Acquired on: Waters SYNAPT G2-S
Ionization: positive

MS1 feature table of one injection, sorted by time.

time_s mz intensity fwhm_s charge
589 190.099 3.0e2 59 -
589 375.210 2.9e2 106 -
589 203.067 2.9e2 80 -
589 153.102 2.7e2 52 -
589 130.160 2.5e2 31 -
589 122.072 2.5e2 36 -
589 456.837 2.4e2 24 -
589 166.109 2.2e2 83 -
594 158.964 2.3e3 146 -
594 430.913 1.1e3 98 -
594 501.374 7.9e2 16 -
594 498.900 3.7e2 123 -
594 327.249 3.1e2 36 -
594 273.132 3.0e2 72 -
594 812.754 2.2e2 33 -
594 545.400 2.1e2 16 -
594 225.110 2.1e2 47 -
597 123.092 1.2e3 96 -
597 174.128 1.0e3 91 -
597 135.003 8.3e2 269 -
597 162.103 6.0e2 120 -
597 285.131 5.0e2 87 -
597 251.125 4.3e2 114 -
597 139.087 4.2e2 60 -
597 150.104 3.9e2 39 -
597 446.885 3.6e2 80 -
597 270.977 3.4e2 150 -
597 354.895 3.2e2 155 -
597 702.867 2.9e2 35 -
597 179.118 2.8e2 155 -
597 311.125 2.3e2 48 -
597 307.151 2.1e2 70 -
597 368.426 2.0e2 52 -
602 551.630 1.6e3 23 -
602 466.316 1.2e3 23 -
602 257.136 1.2e3 256 -
602 201.073 1.2e3 261 -
602 295.150 3.8e2 44 -
602 307.187 3.2e2 70 -
602 291.193 2.6e2 55 -
602 190.134 1.6e2 47 -
605 550.627 2.6e3 16 -
605 242.926 1.0e3 99 -
605 158.097 7.8e2 67 -
605 465.320 2.5e2 32 -
605 184.112 2.1e2 64 -
605 259.916 2.0e2 31 -
605 234.894 2.0e2 36 -
605 258.899 1.8e2 36 -
609 385.235 2.3e3 15 -
609 313.163 3.1e2 100 -
609 811.751 3.0e2 98 -
609 178.159 2.5e2 166 -
609 446.890 2.4e2 88 -
609 192.138 2.2e2 32 -
609 295.191 2.1e2 16 -
609 153.113 2.1e2 56 -
609 202.136 2.0e2 36 -
613 383.312 2.3e3 16 -
613 427.339 1.4e3 24 -
613 845.752 2.4e2 47 -
613 269.209 2.4e2 111 -
613 191.116 2.2e2 39 -
613 164.106 2.1e2 36 -
613 284.293 1.9e2 20 -
617 231.121 5.7e2 75 -
617 152.118 5.2e2 123 -
617 108.081 5.2e2 43 -
617 233.082 2.8e2 28 -
617 220.113 2.7e2 40 -
617 277.142 2.5e2 31 -
617 319.223 2.4e2 21 -
617 269.172 2.0e2 32 -
617 249.183 1.9e2 20 -
617 175.099 1.8e2 133 -
617 173.108 1.6e2 41 -
617 294.005 1.4e2 60 -
621 349.271 7.3e2 24 -
621 274.169 3.1e2 36 -
621 827.725 1.5e2 28 -
625 343.130 6.9e2 20 -
625 166.098 6.3e2 126 -
625 227.125 3.6e2 114 -
625 368.870 2.8e2 15 -
625 289.176 2.6e2 60 -
625 259.092 2.0e2 51 -
625 310.913 2.0e2 52 -
625 360.362 1.6e2 39 -
630 311.126 2.2e3 20 1
630 201.110 4.2e2 146 -
630 151.098 2.8e2 48 -
630 172.111 2.5e2 31 -
630 214.112 2.4e2 28 -
630 167.117 2.3e2 36 -
630 217.131 1.4e2 36 -
633 441.353 1.8e3 16 -
633 157.084 6.4e2 99 -
633 175.034 2.7e2 100 -
633 237.110 2.4e2 39 -
633 180.068 1.5e2 60 -
633 785.731 1.5e2 28 -
636 218.108 7.4e2 47 -
636 156.081 3.6e2 24 -
636 249.145 3.6e2 123 -
641 553.379 1.1e3 13 -
641 844.745 5.3e2 96 1
641 235.094 1.7e2 39 -
644 139.098 4.0e2 28 -
644 343.134 2.3e2 24 -
644 295.151 2.2e2 28 -
644 388.851 1.7e2 39 -
649 165.115 6.1e2 36 -
649 309.167 3.0e2 31 -
649 133.077 3.0e2 44 -
649 174.103 2.3e2 83 -
652 446.884 3.7e2 20 -
652 175.134 2.9e2 24 -
652 175.084 2.3e2 55 -
652 232.170 2.2e2 28 -
652 259.150 1.9e2 36 -
652 163.088 1.8e2 28 -
652 327.249 1.7e2 63 -
652 167.092 1.4e2 32 -
652 457.349 1.2e2 31 -
657 582.402 1.2e3 15 -
657 216.128 5.5e2 36 -
657 164.119 4.1e2 67 -
657 230.137 4.1e2 75 -
657 265.142 3.2e2 34 -
657 307.189 3.0e2 106 -
657 313.234 2.7e2 39 -
657 175.035 2.5e2 83 -
657 263.162 2.4e2 75 -
657 375.250 2.4e2 40 -
661 369.296 2.7e2 31 -
661 271.116 2.2e2 70 -
664 457.271 7.5e2 24 -
664 144.080 5.1e2 40 -
664 343.171 3.8e2 32 -
664 241.105 2.8e2 78 -
664 410.854 2.4e2 91 -
664 295.188 1.8e2 59 -
664 289.127 1.7e2 55 -
664 303.146 1.3e2 39 -
664 394.297 1.3e2 47 -
669 349.181 2.8e2 68 -
669 161.107 2.8e2 52 -
669 153.065 2.3e2 79 -
669 258.138 1.9e2 47 -
672 422.882 2.6e2 91 -
672 335.219 2.3e2 106 -
672 269.135 2.2e2 55 -
672 412.854 2.0e2 24 -
672 172.113 1.9e2 31 -
672 326.377 1.7e2 28 -
672 363.249 1.2e2 24 -
677 139.123 3.0e2 71 -
677 181.095 2.4e2 127 -
677 190.134 2.1e2 36 -
677 228.231 1.8e2 16 -
677 180.079 1.3e2 40 -
680 313.162 2.8e2 83 -
680 118.065 2.7e2 47 -
680 221.075 2.6e2 36 -
680 634.867 1.3e2 39 -
680 166.134 1.2e2 28 -
685 215.089 8.0e2 179 -
685 130.065 4.3e2 166 -
685 249.182 3.6e2 39 -
685 262.114 3.1e2 55 -
685 259.152 2.9e2 83 -
685 191.104 2.6e2 28 -
685 331.227 2.5e2 75 -
685 229.068 2.4e2 28 -
685 280.096 1.7e2 55 -
688 661.463 9.9e2 24 -
688 425.135 4.2e2 28 -
688 771.607 4.0e2 75 1
688 137.071 3.5e2 36 -
688 149.108 3.3e2 107 -
688 337.236 3.2e2 79 -
688 302.144 3.0e2 75 -
688 745.594 2.6e2 102 -
688 295.153 2.4e2 20 -
688 289.178 2.4e2 59 -
688 232.172 1.7e2 16 -
688 140.081 9.9e1 31 -
692 685.204 8.8e2 15 -
692 705.128 6.3e2 15 1
692 686.196 5.5e2 20 -
692 687.199 4.1e2 20 -
692 361.146 2.6e2 44 -
692 304.301 2.4e2 110 -
692 272.152 1.8e2 32 -
692 136.076 1.4e2 52 -
696 357.147 2.2e3 28 1
696 430.916 5.4e2 28 -
696 640.442 5.1e2 15 -
696 184.113 1.8e2 28 -
696 192.113 1.5e2 31 -
700 275.161 2.1e2 36 -
704 758.216 2.8e2 23 -
704 149.085 2.7e2 31 -
704 302.081 2.6e2 39 -
704 779.147 2.0e2 20 -
704 102.128 1.8e2 63 -
704 305.206 1.8e2 40 -
708 469.327 1.1e3 20 1
708 150.092 3.7e2 75 -
708 180.113 3.6e2 51 -
708 337.111 3.2e2 34 -
708 199.095 2.8e2 118 -
708 207.099 2.7e2 68 -
708 759.222 2.6e2 20 -
708 103.076 2.6e2 62 -
708 140.069 1.9e2 51 -
708 156.987 1.3e2 24 -
712 337.105 7.1e2 32 1
712 309.203 5.4e2 90 -
712 355.154 4.2e2 20 -
712 760.217 2.9e2 16 -
712 174.103 2.8e2 36 -
712 447.900 2.8e2 28 -
712 118.066 2.3e2 67 -
712 216.124 2.3e2 44 -
712 263.125 2.2e2 83 -
712 299.182 2.0e2 60 -
712 232.130 1.9e2 31 -
712 211.096 1.5e2 28 -
712 221.150 1.4e2 32 -
712 301.900 1.1e2 28 -
716 669.466 5.7e2 16 -
716 325.200 3.2e2 118 -
716 293.136 2.8e2 28 -
716 191.104 2.5e2 31 -
716 295.150 2.1e2 28 -
716 429.245 1.8e2 20 -
716 175.122 1.7e2 83 -
716 104.071 1.6e2 99 -
716 219.110 1.5e2 39 -
719 174.082 1.1e3 102 1
719 252.195 2.6e2 23 -
719 159.092 2.2e2 23 -
719 429.320 2.0e2 31 -
724 317.121 4.2e2 86 -
724 152.082 2.8e2 115 -
724 237.110 2.8e2 59 -
724 371.165 2.7e2 20 -
724 221.087 2.3e2 40 -
724 180.101 2.1e2 51 -
724 413.324 2.0e2 99 -
724 234.894 1.9e2 83 -
724 332.216 1.5e2 31 -
727 199.181 8.9e2 119 -
727 280.194 2.9e2 110 -
727 369.297 2.6e2 36 -
727 279.155 2.1e2 28 -
727 252.123 1.7e2 42 -
727 717.563 1.6e2 31 -
727 145.104 1.5e2 44 -
732 663.453 2.4e3 20 -
732 375.214 3.4e2 83 -
732 235.129 2.8e2 28 -
732 359.203 2.1e2 44 -
732 703.555 1.8e2 31 -
732 228.124 1.6e2 32 -
735 521.378 1.7e3 11 -
735 285.203 4.2e2 80 -
735 126.078 2.5e2 78 -
735 299.146 2.4e2 59 -
735 812.761 2.3e2 21 -
735 316.181 1.9e2 36 -
735 785.721 1.9e2 31 -
735 284.911 1.9e2 39 -
735 193.128 1.7e2 24 -
740 843.739 1.6e3 181 -
740 175.133 4.1e2 91 -
740 483.177 3.1e2 15 -
740 289.125 3.0e2 51 -
740 259.917 2.7e2 44 -
740 361.244 2.2e2 55 -
740 309.168 1.7e2 83 -
740 167.093 1.6e2 32 -
740 149.022 1.4e2 94 -
740 188.128 1.1e2 20 -
743 467.202 1.2e3 20 -
743 136.112 9.2e2 185 -
743 220.110 3.2e2 68 -
743 249.182 2.6e2 63 -
743 696.008 1.8e2 20 -
747 151.123 2.9e2 71 -
747 313.160 2.8e2 15 -
747 259.167 2.2e2 55 -
747 163.123 2.2e2 118 -
747 190.133 2.0e2 51 -
747 192.138 1.8e2 78 -
747 208.142 1.6e2 39 -
747 227.091 1.0e2 42 -
751 287.146 3.6e2 63 -
751 221.115 3.5e2 118 -
751 139.086 2.6e2 91 -
751 134.096 2.4e2 63 -
751 801.693 2.4e2 52 -
751 263.201 2.2e2 40 -
751 152.107 2.1e2 70 -
751 305.153 2.1e2 75 -
751 231.085 2.1e2 75 -
751 263.125 1.9e2 47 -
751 204.150 1.6e2 40 -
751 257.102 1.6e2 51 -
751 368.872 1.6e2 39 -
751 277.213 1.2e2 44 -
755 439.149 6.1e2 16 -
755 293.172 5.3e2 94 -
755 164.107 3.9e2 31 -
755 259.115 3.9e2 70 -
755 811.753 3.8e2 86 -
755 329.193 3.1e2 63 -
755 178.159 2.8e2 44 -
755 361.145 2.7e2 42 -
755 429.119 2.4e2 28 -
755 456.141 2.3e2 36 -
755 206.192 1.8e2 79 -
755 180.080 1.8e2 20 -
755 210.085 1.8e2 98 -
755 235.165 1.6e2 36 -
755 126.067 1.4e2 36 -
755 183.095 1.3e2 47 -
759 371.162 2.3e3 31 1
759 239.089 9.3e2 83 -
759 387.138 4.1e2 28 -
759 838.781 3.2e2 44 -
759 190.107 2.8e2 28 -
759 343.172 2.4e2 63 -
759 192.175 2.3e2 63 -
759 295.153 2.1e2 39 -
759 153.138 1.9e2 28 -
759 612.180 1.8e2 34 -
759 255.157 1.7e2 21 -
759 375.248 1.4e2 31 -
763 282.221 4.5e2 108 -
763 161.019 3.0e2 123 -
763 231.138 2.3e2 31 -
763 211.095 2.2e2 31 -
763 172.112 2.1e2 71 -
763 225.111 1.8e2 104 -
763 281.138 1.4e2 32 -
768 844.741 9.4e2 94 1
768 279.194 7.4e2 20 -
768 261.148 4.7e2 31 -
768 331.212 4.4e2 28 -
768 159.094 2.9e2 23 -
768 137.071 2.8e2 31 -
768 253.143 2.7e2 75 -
768 214.116 2.2e2 44 -
768 313.164 2.1e2 28 -
768 277.105 2.0e2 40 -
768 226.216 1.2e2 28 -
771 339.157 8.3e2 23 -
771 185.115 7.8e2 150 -
771 354.285 5.3e2 70 -
771 236.170 4.2e2 56 -
771 226.160 3.6e2 71 -
771 277.102 2.6e2 31 -
771 279.156 2.3e2 40 -
771 127.086 2.0e2 31 -
771 507.135 1.8e2 39 -
774 235.132 3.5e2 52 -
774 194.130 2.5e2 20 -
774 280.096 2.4e2 32 -
774 195.123 2.3e2 28 -
774 130.160 2.0e2 166 -
774 275.160 1.9e2 39 -
774 223.131 1.5e2 24 -
774 184.133 1.3e2 36 -
779 399.306 2.0e2 39 -
782 443.202 3.5e2 24 -
782 269.209 3.1e2 68 -
782 277.142 2.9e2 51 -
782 249.145 2.2e2 131 -
782 240.093 1.6e2 39 -
787 536.164 2.4e3 16 -
787 541.118 1.1e3 13 -
787 279.192 6.5e2 24 -
787 231.121 5.2e2 110 -
787 200.237 3.9e2 36 -
787 201.108 3.1e2 52 -
787 249.149 1.9e2 31 -
787 219.110 1.6e2 23 -
790 215.125 3.3e3 261 -
790 102.128 5.0e2 16 -
790 153.114 3.2e2 107 -
790 221.075 3.0e2 21 -
795 107.967 2.5e3 20 -
795 125.083 2.4e3 245 -
795 273.167 2.3e3 258 -
795 213.146 1.2e3 70 -
795 341.267 8.1e2 28 -
795 166.098 7.0e2 33 -
795 150.103 5.9e2 130 -
